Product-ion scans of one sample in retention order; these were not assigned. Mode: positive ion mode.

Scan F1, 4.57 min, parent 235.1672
235.1672[999]; 121.1011[159]; 84.9599[119]; 119.0854[115]; 93.0699[110]; 217.1587[94]; 189.0439[86]; 107.0856[86]; 133.1015[77]; 105.0697[59]

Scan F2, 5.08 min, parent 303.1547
303.1553[999]; 160.9278[65]; 284.2979[65]; 50.9541[49]

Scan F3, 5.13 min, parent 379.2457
379.2464[999]; 81.0700[85]; 285.1803[81]; 123.0417[72]; 90.9222[61]

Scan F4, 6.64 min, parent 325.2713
325.2716[999]; 123.0416[99]; 267.1209[69]; 181.0683[66]; 237.1112[61]; 109.1012[58]; 137.0564[49]; 181.0833[48]; 234.0074[41]; 64.9778[41]

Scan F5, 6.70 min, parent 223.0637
223.0645[999]; 109.1014[928]; 123.0809[849]; 153.8459[571]; 122.9157[552]; 80.9576[548]; 220.8146[527]

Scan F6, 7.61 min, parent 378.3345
378.3354[999]; 308.2872[66]; 72.8970[53]; 53.0479[46]

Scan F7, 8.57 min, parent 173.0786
173.0794[999]; 149.9409[104]; 131.9286[60]; 145.1017[59]; 128.8815[47]; 95.0854[41]

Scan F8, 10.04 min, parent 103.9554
62.9295[999]; 82.0730[64]; 64.9966[52]

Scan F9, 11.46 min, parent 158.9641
90.9767[999]; 55.9098[46]; 54.9210[43]

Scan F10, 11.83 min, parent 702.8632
226.9517[999]; 158.9642[573]; 90.9767[505]; 362.9266[143]; 294.9388[44]

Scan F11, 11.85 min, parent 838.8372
226.9515[999]; 158.9643[514]; 90.9768[410]; 362.9271[202]; 430.9172[104]; 240.7959[55]; 89.0417[50]; 91.8700[46]; 259.1662[42]; 262.7861[42]

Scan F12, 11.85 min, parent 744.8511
200.9522[999]; 64.9779[528]; 336.9257[318]; 404.9141[102]; 158.9645[71]; 226.9523[59]; 267.2930[47]; 90.9766[47]; 165.0726[39]; 206.7854[39]

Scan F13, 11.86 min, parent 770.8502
226.9517[999]; 90.9767[526]; 158.9640[500]; 362.9274[229]; 226.9730[113]; 380.7176[74]; 59.9324[55]; 57.0655[49]

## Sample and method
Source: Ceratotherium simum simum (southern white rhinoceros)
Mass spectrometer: Q Exactive
This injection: extract: methanol-water (1:1); health: healthy; material: feces; sex: female; latitude and longitude as deposited: 32.88 N, 117.23 W; setting: zoo; method: C18 reverse phase, positive ESI, Q Exactive
Dataset: SD Zoo - Rhino fecal samples 2019
Tags: Rhino, fecal
Accession: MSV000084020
